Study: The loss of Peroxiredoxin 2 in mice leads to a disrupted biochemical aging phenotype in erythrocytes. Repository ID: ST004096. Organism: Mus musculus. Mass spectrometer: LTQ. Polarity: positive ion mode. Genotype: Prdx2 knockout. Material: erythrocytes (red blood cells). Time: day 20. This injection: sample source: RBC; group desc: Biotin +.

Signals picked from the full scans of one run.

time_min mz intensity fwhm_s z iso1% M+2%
5.43 526.2 1.2e6 2 1 34 -
5.43 768.5 2.4e5 7 1 56 -
5.44 502.1 1.8e6 2 1 29 -
5.44 524.3 2.6e5 2 - - -
5.44 470.2 2.3e5 2 1 32 -
5.44 544.3 2.1e5 2 1 31 -
5.44 525.5 2.1e5 3 - - -
5.44 438.3 9.5e4 2 - - -
5.44 566.3 6.7e4 2 1 51 -
5.44 456.1 1.1e5 2 - - -
5.44 450.2 8.9e4 2 1 42 -
5.44 263.2 6.0e4 2 - - -
5.44 460.3 5.9e4 3 1 46 -
5.45 520.3 5.2e5 2 1 32 -
5.45 478.1 2.7e5 2 1 28 12
5.45 542.3 1.4e5 2 - - -
5.45 444.2 8.5e4 4 - - -
5.45 720.5 6.9e4 7 1 39 -
5.46 653.9 1.1e5 2 - - -
5.46 410.7 7.7e4 2 - - -
5.46 637.3 6.1e4 3 1 40 -
5.46 500.3 6.0e4 2 - - -
5.46 414.2 6.5e5 2 1 32 6
5.46 426.1 3.3e5 3 - - -
5.46 634.3 1.6e5 3 1 45 -
5.46 413.5 1.5e5 3 - - -
5.46 678.4 9.9e4 2 1 58 -
5.46 379.1 6.0e4 2 - - -
5.47 458.2 5.1e5 2 1 31 -
5.47 528.2 3.4e5 2 1 35 13
5.47 382.1 2.4e5 2 - - -
5.47 463.4 2.0e5 2 - - -
5.47 546.3 1.9e5 2 1 37 -
5.47 590.3 1.6e5 2 1 44 16
5.47 507.4 1.3e5 2 1 37 -
5.47 814.5 1.3e5 2 - - -
5.47 772.5 1.1e5 5 1 38 -
5.47 318.2 8.2e4 3 - - -
5.47 551.4 8.1e4 2 1 40 -
5.47 424.1 7.1e4 4 - - -
5.47 722.6 7.0e4 3 1 69 -
5.47 370.2 1.1e5 2 1 37 -
5.47 813.5 7.1e4 12 - - -
5.48 307.1 1.2e6 2 1 20 4
5.48 470.2 7.5e5 2 1 22 -
5.48 323.6 3.3e5 2 - - -
5.48 365.9 3.2e5 2 - - -
5.48 329.3 2.7e5 2 - - -
5.48 322.4 8.1e4 2 - - -
5.48 629.0 6.4e4 2 - - -
5.49 469.4 8.8e4 2 - - -
5.49 475.4 8.8e4 2 - - -
5.49 828.6 7.9e5 2 1 53 -
5.49 830.5 3.7e5 2 1 47 -
5.49 504.2 1.1e5 2 1 47 -
5.50 850.4 2.1e5 2 1 63 -
5.50 302.1 7.5e4 2 - - -
5.51 428.2 7.7e5 2 1 31 7
5.51 496.3 6.3e5 2 1 26 -
5.51 454.1 3.1e5 2 1 28 -
5.51 518.3 2.0e5 2 1 38 -
5.51 420.2 1.8e5 2 - - -
5.51 433.4 1.6e5 3 - - -
5.51 361.4 9.9e4 3 - - -
5.51 472.2 7.2e4 2 - - -
5.52 425.5 2.1e5 2 - - -
5.52 411.7 9.4e4 4 - - -
5.53 362.1 4.1e5 3 1 26 -
5.53 842.5 1.1e5 2 1 86 -
5.53 522.3 2.0e5 2 1 37 -
5.53 427.2 1.4e5 7 - - -
5.53 345.1 1.4e5 3 - - -
5.53 367.3 1.3e5 5 1 38 -
5.53 681.4 8.1e4 7 - - -
5.54 530.2 8.4e5 2 1 24 7
5.54 480.2 7.8e5 2 1 26 5
5.54 544.3 5.8e5 2 1 27 -
5.54 502.3 1.6e5 2 1 34 -
5.54 648.3 1.3e5 2 1 39 -
5.54 431.4 1.2e5 2 - - -
5.54 332.1 1.1e5 2 - - -
5.54 634.3 9.8e4 2 - - -
5.54 742.6 8.0e4 2 1 43 -
5.54 466.2 6.3e4 3 - - -
5.55 816.5 1.7e6 2 1 50 15
5.55 837.6 6.7e5 2 1 45 17
5.55 832.5 5.4e5 2 1 50 -
5.55 834.5 4.1e5 2 1 49 -
5.55 815.6 4.0e5 3 - - -
5.55 768.6 3.7e5 2 1 50 19
5.55 794.5 3.5e5 4 1 41 24
5.55 469.4 2.4e5 2 1 28 -
5.55 790.5 1.9e5 2 1 56 22
5.55 756.5 1.9e5 2 1 26 23
5.55 812.5 1.8e5 10 - - -
5.55 766.5 1.7e5 2 - - -
5.55 806.5 1.5e5 2 1 56 28
5.55 552.3 1.3e5 2 1 35 -
5.55 802.5 1.0e5 2 1 33 26
5.55 782.5 8.2e4 2 1 53 -
5.55 780.6 7.4e4 2 1 38 -
5.55 820.6 7.3e4 2 - - -
5.55 821.7 6.5e4 3 1 64 -
5.55 518.3 1.3e6 1 1 27 6
5.55 496.4 7.4e5 2 1 32 -
5.55 856.5 2.6e5 2 1 56 -
5.55 682.0 8.2e4 7 - - -
5.55 463.5 6.8e4 4 - - -
5.55 586.2 6.3e4 2 - - -
5.55 243.3 6.1e4 2 1 26 -
5.56 356.2 1.8e5 3 1 25 -
5.56 340.1 6.7e4 2 - - -
5.56 341.3 6.1e4 2 - - -
5.57 464.1 5.0e5 3 1 26 -
5.57 292.1 8.6e4 2 - - -
5.57 336.2 7.7e4 2 - - -
5.57 486.2 5.9e4 2 - - -
5.57 442.1 3.5e6 2 1 25 5
5.57 447.4 5.0e5 2 1 33 -
5.57 454.1 1.4e5 3 - - -
5.57 483.9 1.2e5 2 1 30 -
5.58 522.4 1.3e5 2 - - -
5.59 346.1 1.1e5 3 1 31 15
5.59 498.3 7.5e4 4 - - -
5.59 270.3 7.4e4 2 - - -
5.60 810.5 1.8e5 5 - - -
5.60 650.4 1.2e5 2 1 39 17
5.60 694.3 1.1e5 3 1 64 20
5.61 734.5 1.7e5 3 1 41 18
5.61 744.5 1.1e5 4 1 40 -
5.61 412.0 7.6e4 2 - - -
5.62 731.4 1.7e5 6 1 43 -
5.62 404.1 1.1e5 2 1 24 15
5.62 723.5 6.5e4 2 1 71 -
5.63 893.5 8.1e4 2 1 59 -
5.64 456.2 1.8e7 2 1 25 4
5.64 461.4 2.9e6 2 1 31 5
5.64 498.0 5.2e5 2 1 25 7
5.64 439.2 5.1e5 2 1 35 -
5.64 897.4 4.5e5 2 - - -
5.64 899.4 3.9e5 2 1 32 -
5.64 497.3 1.3e5 3 - - -
5.64 453.4 9.2e4 2 - - -
5.65 892.5 6.4e4 2 - - -
5.65 438.4 5.9e4 2 - - -
5.65 394.5 1.1e5 8 - - -
5.66 752.5 1.4e5 2 1 58 -
5.66 754.7 9.0e4 2 1 38 -
5.67 419.1 1.3e5 21 - - -
5.67 330.2 1.3e5 2 1 34 -
5.67 454.1 6.1e4 5 - - -
5.67 752.8 9.7e4 2 - - -
5.67 329.5 6.4e4 2 - - -
5.67 426.2 6.0e4 4 - - -
5.68 681.6 6.2e4 2 - - -
5.68 781.6 2.0e5 3 - - -
5.68 101.2 8.2e4 44 - - -
5.69 782.5 3.9e5 8 1 50 23
5.70 453.2 7.7e4 2 - - -
5.71 470.1 2.2e6 2 1 28 6
5.71 475.4 3.1e5 2 1 25 -
5.71 512.0 7.1e4 2 1 33 15
5.72 818.4 7.4e4 2 - - -
5.72 762.5 2.2e5 7 1 26 11
5.74 524.4 3.7e5 2 1 28 7
5.74 548.1 9.8e4 2 1 45 14
5.74 546.4 6.7e4 2 - - -
5.75 760.5 1.8e6 7 1 40 -
5.76 839.6 1.0e5 3 1 35 28
5.76 757.5 6.2e4 6 1 51 -
5.77 394.5 9.9e4 2 - - -
5.78 370.1 2.1e5 2 1 28 10
5.79 440.1 1.7e5 3 1 32 -
5.80 484.1 2.6e6 2 1 27 5
5.80 489.4 3.2e5 2 1 30 7
5.80 526.0 9.8e4 2 1 36 24
5.80 831.8 6.2e4 3 - - -
5.82 868.5 8.7e4 4 - - -
5.82 411.1 6.1e4 5 - - -
5.84 370.1 4.1e5 2 1 22 -
5.84 411.9 7.4e4 8 - - -
5.84 810.5 1.5e6 5 1 49 16
5.84 411.6 7.2e4 9 - - -
5.86 284.3 6.1e4 3 - - -
5.86 832.5 8.0e5 2 1 53 16
5.87 809.9 2.8e5 2 - - -
5.88 161.0 6.6e4 45 - - -
5.90 391.1 3.8e6 2 1 24 4
5.90 797.0 1.7e6 2 1 80 -
5.90 803.0 1.1e6 2 1 44 -
5.90 450.0 7.7e5 2 1 27 8
5.90 413.3 5.7e5 2 1 29 6
5.90 407.5 5.6e5 3 1 18 -
5.90 795.6 1.6e5 2 - - -
5.90 449.3 1.1e5 2 - - -
5.90 422.1 8.6e4 2 1 31 -
5.90 405.4 8.0e4 3 - - -
5.91 498.2 3.4e5 3 1 31 7
5.91 802.2 1.8e5 1 - - -
5.91 503.4 8.4e4 3 1 30 -
